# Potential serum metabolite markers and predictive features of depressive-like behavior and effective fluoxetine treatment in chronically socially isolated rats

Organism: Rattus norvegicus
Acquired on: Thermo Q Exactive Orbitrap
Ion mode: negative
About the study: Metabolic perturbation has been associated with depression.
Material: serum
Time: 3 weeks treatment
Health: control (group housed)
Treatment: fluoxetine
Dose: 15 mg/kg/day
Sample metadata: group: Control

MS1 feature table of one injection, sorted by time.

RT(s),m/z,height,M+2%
143,858.5205,1.9e4,-
146,238.9693,5.9e5,-
146,349.0022,3.6e5,-
146,92.0351,3.0e5,-
146,311.0231,2.7e5,-
146,229.0178,2.0e5,-
146,165.0413,1.6e5,-
146,216.0565,1.4e5,-
146,101.0255,1.2e5,-
146,209.0672,6.8e4,-
146,179.0393,3.5e4,-
146,253.0553,3.2e4,-
146,157.0128,3.0e4,-
146,114.0209,2.2e4,-
146,385.1501,1.7e4,-
146,196.0620,1.7e4,-
149,202.0728,3.1e5,-
149,215.1044,1.6e5,-
149,363.0757,1.5e5,-
149,259.1298,1.3e5,-
149,108.0468,1.2e5,-
149,169.0186,8.3e4,-
149,249.0074,6.2e4,-
149,337.0753,5.1e4,-
149,190.9663,4.2e4,-
149,135.8959,3.6e4,-
149,138.0320,2.9e4,-
149,90.0196,1.9e4,-
153,635.4531,3.2e5,12
153,134.8959,3.0e5,-
153,187.0427,2.6e5,-
153,102.0207,1.9e5,-
153,133.0155,1.1e5,-
153,197.8086,9.9e4,-
153,136.8928,9.7e4,-
153,74.0249,8.3e4,-
153,220.0654,7.5e4,-
153,195.8115,7.4e4,-
153,186.0463,5.7e4,-
153,262.9863,5.3e4,-
153,698.4494,5.0e4,-
153,255.0136,4.9e4,-
153,275.0232,3.8e4,-
153,249.0981,3.6e4,-
153,144.0677,3.1e4,-
153,132.9013,2.1e4,-
153,121.0056,2.0e4,-
153,319.1396,1.3e4,-
153,147.0133,1.2e4,-
156,233.0127,5.5e5,-
156,210.0236,2.3e5,-
156,218.0132,2.1e5,-
156,670.4178,1.7e5,-
156,496.2736,1.3e5,-
156,356.1538,1.2e5,-
156,725.4508,6.4e4,-
156,148.9924,5.5e4,-
156,134.0009,2.1e4,-
159,227.0678,4.3e5,-
159,263.0439,3.7e5,-
159,315.0836,1.1e5,-
159,273.0649,9.8e4,-
159,204.0882,8.5e4,-
159,233.1033,8.2e4,-
159,206.9775,6.1e4,-
159,345.1026,5.7e4,-
159,395.0077,4.1e4,-
159,184.0622,3.4e4,-
159,645.3960,3.1e4,-
159,326.0836,3.0e4,-
159,538.3207,2.9e4,-
159,111.0101,2.4e4,-
163,642.3862,4.7e5,7
163,785.3790,2.9e5,-
163,64.3788,2.0e5,-
163,605.4061,1.4e5,-
163,697.4175,9.5e4,-
163,89.0017,8.4e4,-
163,203.9977,8.3e4,-
163,205.0359,5.0e4,-
163,160.0084,3.3e4,-
166,137.0368,5.2e5,-
166,115.0050,4.8e5,-
166,615.3676,4.3e5,29
166,577.3746,2.4e5,-
166,242.0131,2.1e5,-
166,177.0413,1.6e5,-
166,145.0630,1.5e5,-
166,134.0552,1.0e5,-
166,124.0780,1.0e5,-
166,151.0411,7.8e4,-
166,271.1299,7.7e4,-
166,260.0234,7.3e4,-
166,389.2182,5.4e4,-
166,173.0464,4.2e4,-
166,159.0672,4.2e4,-
166,172.0413,3.4e4,-
166,321.0109,3.2e4,-
166,61.9889,3.0e4,-
166,275.1135,2.5e4,-
169,243.0641,4.9e5,-
169,91.0043,3.7e5,-
169,174.0779,2.3e5,-
169,806.4167,1.8e5,-
169,202.0727,1.7e5,-
169,234.0621,1.6e5,-
169,168.0675,1.2e5,-
169,72.9932,1.1e5,-
169,161.0229,9.7e4,-
169,400.0497,9.5e4,-
169,587.3353,9.2e4,-
169,398.1010,8.8e4,-
169,203.0569,7.6e4,-
169,219.0685,7.5e4,-
169,853.4065,6.7e4,-
169,80.9656,4.1e4,-
169,157.8729,3.8e4,-
169,160.8430,3.8e4,-
169,162.8402,3.4e4,-
169,392.0480,2.6e4,-
169,223.0652,2.2e4,-
169,303.1083,1.6e4,-
169,293.1764,1.5e4,-
173,208.0655,4.6e5,-
173,611.0689,2.9e5,-
173,347.1169,2.9e5,-
173,494.2580,2.9e5,-
173,253.0928,2.8e5,-
173,178.0280,2.6e5,-
173,254.0129,1.9e5,-
173,564.0794,1.8e5,-
173,825.3739,1.8e5,-
173,680.4023,1.7e5,-
173,245.0612,1.6e5,-
173,132.8690,1.5e5,-
173,272.9921,1.4e5,-
173,146.0622,1.4e5,-
173,778.3848,1.4e5,-
173,153.0204,1.3e5,-
173,272.9952,1.2e5,-
173,188.9504,1.2e5,-
173,500.0325,1.1e5,-
173,131.0388,9.3e4,-
173,229.0178,8.8e4,-
173,155.8752,8.6e4,-
173,708.4335,8.5e4,-
173,352.1225,7.9e4,-
173,297.1192,6.6e4,-
173,246.9917,6.0e4,-
173,243.9679,5.9e4,-
173,549.3433,5.5e4,-
173,79.9565,5.4e4,-
173,292.1225,5.2e4,-
173,149.0617,4.9e4,-
173,242.9840,4.7e4,-
173,136.8642,4.3e4,-
173,196.0233,3.0e4,-
173,183.0054,2.9e4,-
173,156.0314,2.9e4,-
173,181.0185,2.3e4,-
173,79.9557,2.0e4,-
176,134.0386,5.4e5,-
176,138.0572,5.1e5,-
176,133.0307,3.7e5,-
176,484.0011,3.1e5,-
176,456.0606,3.0e5,-
176,467.0221,3.0e5,-
176,464.3014,2.3e5,-
176,279.0598,1.4e5,-
176,164.0131,1.4e5,45
176,426.0502,1.1e5,-
176,66.0097,1.1e5,-
176,232.9763,8.6e4,-
176,134.8664,8.3e4,-
176,68.2532,6.8e4,-
176,523.3274,6.3e4,-
176,108.0467,5.8e4,-
176,362.1645,5.0e4,-
176,569.0044,3.9e4,-
176,191.0317,3.4e4,-
176,434.0555,3.3e4,-
176,120.0467,2.2e4,-
179,268.9972,5.8e5,-
179,187.0256,5.2e5,-
179,179.0028,4.0e5,-
179,162.0571,2.1e5,-
179,258.0081,2.0e5,-
179,128.0317,1.7e5,-
179,227.9612,1.1e5,-
179,489.1183,1.0e5,-
179,129.0337,8.2e4,-
179,188.0572,7.1e4,-
179,364.9968,5.3e4,-
179,128.0305,5.3e4,-
179,125.0256,4.9e4,-
179,218.9971,4.2e4,-
179,278.0994,4.1e4,-
179,263.0918,4.0e4,-
179,294.1379,3.9e4,-
179,424.0318,3.2e4,-
179,305.1239,3.1e4,-
179,362.0007,2.5e4,-
182,315.0478,5.8e5,-
182,164.0519,2.3e5,-
182,190.0728,1.9e5,-
182,363.1660,1.5e5,-
182,128.0327,1.0e5,-
182,136.9925,8.9e4,-
182,237.0443,7.5e4,-
182,254.0494,6.6e4,-
182,143.0361,5.4e4,-
182,162.0406,4.0e4,-
182,144.0465,3.6e4,-
182,231.0875,3.3e4,-
182,246.0982,2.4e4,-
182,556.2991,2.0e4,-
182,318.1379,1.6e4,-
185,240.0338,3.4e5,-
185,115.9220,1.6e5,-
185,116.9299,1.1e5,-
185,486.0166,7.9e4,-
185,228.9847,6.5e4,-
185,99.9267,3.2e4,-
185,122.0009,2.7e4,-
185,164.8919,2.7e4,-
185,237.0620,2.6e4,-
185,414.0954,1.9e4,-
185,113.0006,1.7e4,-
189,100.9346,2.9e5,-
189,173.0099,2.9e5,-
189,230.0130,1.9e5,-
189,147.0308,1.8e5,-
189,144.9245,1.5e5,-
189,197.0131,1.4e5,-
189,110.9593,1.3e5,-
189,228.0341,1.1e5,-
189,248.0776,1.0e5,-
189,201.0888,9.6e4,-
189,331.0130,3.8e4,-
189,270.0593,3.7e4,-
189,431.2106,3.6e4,-
189,101.9348,3.5e4,-
189,89.0075,3.1e4,-
192,239.0775,4.9e5,-
192,133.9930,1.8e5,-
192,266.9943,1.1e5,-
192,71.0139,9.6e4,-
192,197.8086,9.5e4,-
192,513.0139,8.5e4,-
192,155.0128,6.5e4,-
192,225.0619,4.4e4,-
192,324.9692,4.1e4,-
192,160.8431,3.9e4,-
192,280.9391,3.2e4,-
192,257.0127,3.1e4,-
192,857.5195,2.6e4,-
192,223.0464,2.1e4,-
192,261.0590,2.0e4,-
192,61.2542,1.8e4,-
192,127.0163,1.7e4,-
195,206.0464,5.1e5,-
195,290.1066,7.9e4,-
195,112.9729,7.6e4,-
195,489.0168,7.0e4,-
195,154.0157,6.3e4,-
195,445.1140,5.3e4,-
195,293.1243,2.0e4,-
195,204.0130,1.5e4,-
198,417.1403,1.3e5,-
198,318.7372,1.3e5,-
198,281.0890,9.2e4,-
198,224.8039,8.4e4,-
198,226.8015,6.5e4,-
198,126.0208,1.7e4,-
201,316.7390,2.5e5,-
201,333.0745,6.6e4,-
208,323.0592,5.7e5,-
208,498.2892,5.5e5,-
208,72.9932,5.3e5,-
208,205.0359,4.2e5,-
208,133.0154,4.1e5,-
208,118.0240,3.9e5,-
208,200.0573,3.5e5,-
208,116.9084,3.5e5,-
208,118.9054,3.4e5,-
208,149.0464,3.3e5,-
208,244.0002,3.2e5,-
208,165.0236,3.1e5,-
208,146.0622,3.1e5,-
208,119.0311,3.0e5,-
208,93.0339,2.7e5,-
208,177.0776,2.4e5,-
208,119.0703,2.3e5,-
208,164.0363,2.3e5,-
208,89.0469,2.2e5,-
208,119.0431,2.2e5,-
208,201.0230,2.0e5,-
208,113.0258,2.0e5,-
208,105.0204,1.6e5,-
208,203.0025,1.5e5,-
208,96.0100,1.2e5,-
208,157.0149,1.0e5,-
208,89.0309,9.6e4,-
208,140.9874,9.5e4,-
208,231.9319,8.2e4,-
208,130.9310,6.2e4,-
211,496.2731,6.0e5,-
211,284.9684,5.7e5,-
211,71.0139,5.1e5,-
211,145.0516,4.3e5,-
211,134.0503,4.2e5,-
211,91.0043,4.2e5,-
211,79.9561,4.0e5,-
211,101.0254,4.0e5,-
211,403.1970,3.8e5,-
211,217.0168,3.6e5,-
211,116.9299,3.3e5,-
211,117.0571,3.2e5,-
211,164.0519,3.0e5,-
211,217.0647,2.8e5,-
211,166.0518,2.7e5,-
211,174.0780,2.5e5,-
211,131.0360,2.5e5,-
211,108.0228,2.4e5,-
211,142.0520,2.4e5,-
211,83.0254,2.3e5,-
211,345.1552,2.2e5,-
211,178.0517,2.1e5,-
211,203.0569,2.1e5,-
211,325.1841,1.9e5,-
211,205.0723,1.7e5,-
211,159.0673,1.6e5,-
211,688.9372,1.6e5,-
211,258.0615,1.5e5,-
211,131.0726,1.4e5,-
211,255.9923,1.4e5,-
211,412.1162,1.3e5,-
211,217.0704,1.3e5,-
211,401.1814,1.2e5,-
211,311.1685,1.2e5,-
211,219.0882,1.1e5,-
211,175.0621,1.1e5,-
211,151.0411,1.0e5,-
211,159.0308,1.0e5,-
211,579.3908,1.0e5,-
211,178.8812,9.7e4,-
211,189.0773,9.0e4,-
211,125.9302,8.2e4,-
211,885.5491,8.1e4,-
211,84.9911,7.7e4,-
211,198.0234,7.5e4,-
211,135.0302,6.6e4,-
214,79.9567,5.3e5,-
214,150.0570,4.4e5,-
214,199.0734,3.5e5,-
214,163.0623,3.4e5,-
214,181.0727,3.4e5,-
214,171.9836,3.3e5,-
214,100.0049,3.0e5,-
214,99.0096,2.9e5,-
214,130.0522,2.8e5,-
214,265.1475,2.4e5,-
214,89.0353,1.7e5,-
214,155.8751,1.3e5,-
214,191.0571,1.3e5,-
214,93.0101,1.1e5,-
214,135.9722,9.4e4,-
214,158.0833,8.9e4,-
214,387.1662,7.4e4,-
214,109.0314,6.3e4,-
214,179.0572,6.2e4,-
217,218.9965,3.6e5,-
217,136.8928,1.2e5,-
217,162.9834,7.4e4,-
220,456.9516,3.6e5,-
220,134.8959,3.0e5,-
220,287.0579,3.0e5,-
220,120.9025,9.9e4,-
220,188.9503,6.0e4,-
224,160.9924,1.2e5,-
224,160.8979,9.0e4,-
224,162.8950,8.1e4,-
227,185.0229,2.7e5,-
227,239.0773,1.2e5,-
227,187.0200,7.0e4,-
227,297.1189,5.0e4,-
227,269.0876,4.5e4,-
227,716.2784,2.5e4,-
227,144.0465,1.5e4,-
230,146.0293,1.8e5,-
230,116.0366,1.5e5,-
230,149.0465,1.3e5,-
230,289.0023,1.2e5,-
230,301.9585,1.1e5,-
230,74.0249,1.1e5,-
230,89.0031,8.7e4,-
230,98.0257,4.6e4,-
230,190.0187,4.2e4,-
230,266.0879,3.7e4,-
230,84.0459,2.6e4,-
